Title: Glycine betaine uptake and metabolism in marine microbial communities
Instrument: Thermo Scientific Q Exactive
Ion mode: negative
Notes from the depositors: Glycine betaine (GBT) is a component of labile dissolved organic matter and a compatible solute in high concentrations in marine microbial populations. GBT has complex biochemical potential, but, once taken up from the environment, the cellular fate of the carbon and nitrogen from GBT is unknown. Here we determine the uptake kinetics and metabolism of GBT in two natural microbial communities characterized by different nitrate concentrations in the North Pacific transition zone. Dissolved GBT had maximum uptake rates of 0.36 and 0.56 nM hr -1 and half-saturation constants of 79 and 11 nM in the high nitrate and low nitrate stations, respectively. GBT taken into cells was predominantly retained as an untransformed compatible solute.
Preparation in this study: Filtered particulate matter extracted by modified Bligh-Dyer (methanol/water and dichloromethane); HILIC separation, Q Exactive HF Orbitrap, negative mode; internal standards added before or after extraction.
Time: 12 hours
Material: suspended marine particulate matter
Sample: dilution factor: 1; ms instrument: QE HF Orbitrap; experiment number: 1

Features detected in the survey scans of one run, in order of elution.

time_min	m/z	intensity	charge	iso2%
6.75	65.9972	3.4e5	-	-
6.75	99.0188	3.3e5	-	-
6.75	95.0239	2.8e5	-	-
6.75	122.0348	2.5e5	-	-
6.75	175.0617	2.2e5	-	-
6.75	108.0554	2.2e5	-	-
6.75	93.0082	1.9e5	-	-
6.75	61.0269	1.9e5	-	-
6.75	72.9918	1.3e5	-	-
6.75	121.0395	1.1e5	-	-
6.75	112.9844	8.9e4	-	-
6.76	60.9669	9.1e5	-	-
6.78	198.0779	2.5e5	-	-
6.78	61.0097	1.2e5	-	-
6.78	187.0617	1.1e5	-	-
6.79	252.9375	1.0e5	-	-
6.79	157.0113	9.1e4	-	-
6.81	123.9009	7.1e4	-	-
6.84	60.8695	5.3e5	-	-
6.84	169.0973	7.3e4	-	-
6.84	228.0697	7.3e4	-	-
6.86	61.0047	1.9e5	-	-
6.86	61.0103	1.0e5	-	-
6.89	65.0132	8.7e5	-	-
6.89	65.9971	3.8e5	-	-
6.89	173.0824	2.5e5	-	-
6.89	93.0081	1.7e5	-	-
6.89	134.0713	1.2e5	-	-
6.90	60.9828	7.7e5	-	-
6.90	90.0085	1.1e5	-	-
6.90	133.0396	9.9e4	-	-
6.90	200.0934	9.7e4	-	-
6.90	100.0392	8.5e4	-	-
6.90	129.0545	7.7e4	-	-
6.90	180.9573	7.4e4	-	-
6.92	146.9649	1.4e5	-	-
6.92	154.0863	1.3e5	-	-
6.93	126.9969	4.4e5	-	-
6.95	222.9697	6.4e4	-	-
6.95	112.9844	5.8e4	-	-
6.96	60.8695	3.8e5	-	-
6.96	281.2482	5.2e4	-	-
6.98	114.9350	5.7e5	-	-
6.98	167.0568	7.3e4	-	-
7.00	60.9833	6.8e5	-	-
7.00	60.9566	1.5e5	-	-
7.01	61.0010	7.6e5	-	-
7.03	166.9565	8.4e4	-	-
7.03	146.0348	7.2e4	-	-
7.06	238.1276	1.1e5	-	-
7.06	227.2013	8.6e4	-	-
7.08	65.0132	7.2e5	-	-
7.08	68.0129	6.0e5	-	-
7.08	92.0241	5.9e5	-	-
7.08	121.0507	5.6e5	-	-
7.08	110.0347	4.8e5	-	-
7.08	150.0662	3.8e5	-	-
7.08	95.0239	3.5e5	-	-
7.08	122.0348	2.6e5	-	-
7.08	108.0191	2.3e5	-	-
7.08	189.0773	1.9e5	-	-
7.08	61.0268	1.7e5	-	-
7.08	135.0664	1.6e5	-	-
7.08	149.0458	1.5e5	-	-
7.08	202.0728	1.4e5	-	-
7.08	69.0081	1.4e5	-	-
7.08	74.0234	1.2e5	-	-
7.08	96.0079	1.2e5	-	-
7.08	164.0456	1.2e5	-	-
7.08	61.9982	1.2e5	-	-
7.08	162.0776	1.2e5	-	-
7.08	161.0456	1.1e5	-	-
7.08	184.0620	1.1e5	-	-
7.08	110.0429	1.0e5	-	-
7.08	137.0346	1.0e5	-	-
7.08	165.0773	1.0e5	-	-
7.08	121.0395	1.0e5	-	-
7.08	164.0820	8.7e4	-	-
7.08	135.0554	8.2e4	-	-
7.08	127.0501	8.1e4	-	-
7.08	133.0396	6.3e4	-	-
7.08	119.0239	6.0e4	-	-
7.09	134.0349	3.5e5	-	-
7.09	148.0506	3.4e5	-	-
7.09	123.0552	3.1e5	-	-
7.09	186.0777	3.0e5	-	-
7.11	107.0356	5.8e5	-	-
7.11	79.9560	1.2e5	-	-
7.11	186.9650	1.1e5	-	-
7.12	194.9052	1.9e5	-	-
7.12	144.9566	8.7e4	-	-
7.12	169.0972	7.1e4	-	-
7.12	71.0126	6.1e4	-	-
7.14	112.9844	8.8e4	-	-
7.14	166.9565	6.8e4	-	-
7.15	325.1842	9.4e4	-	-
7.15	172.0064	6.0e4	-	-
7.17	117.9275	1.2e5	-	-
7.19	209.9684	1.3e5	-	-
7.20	126.9969	5.9e5	-	-
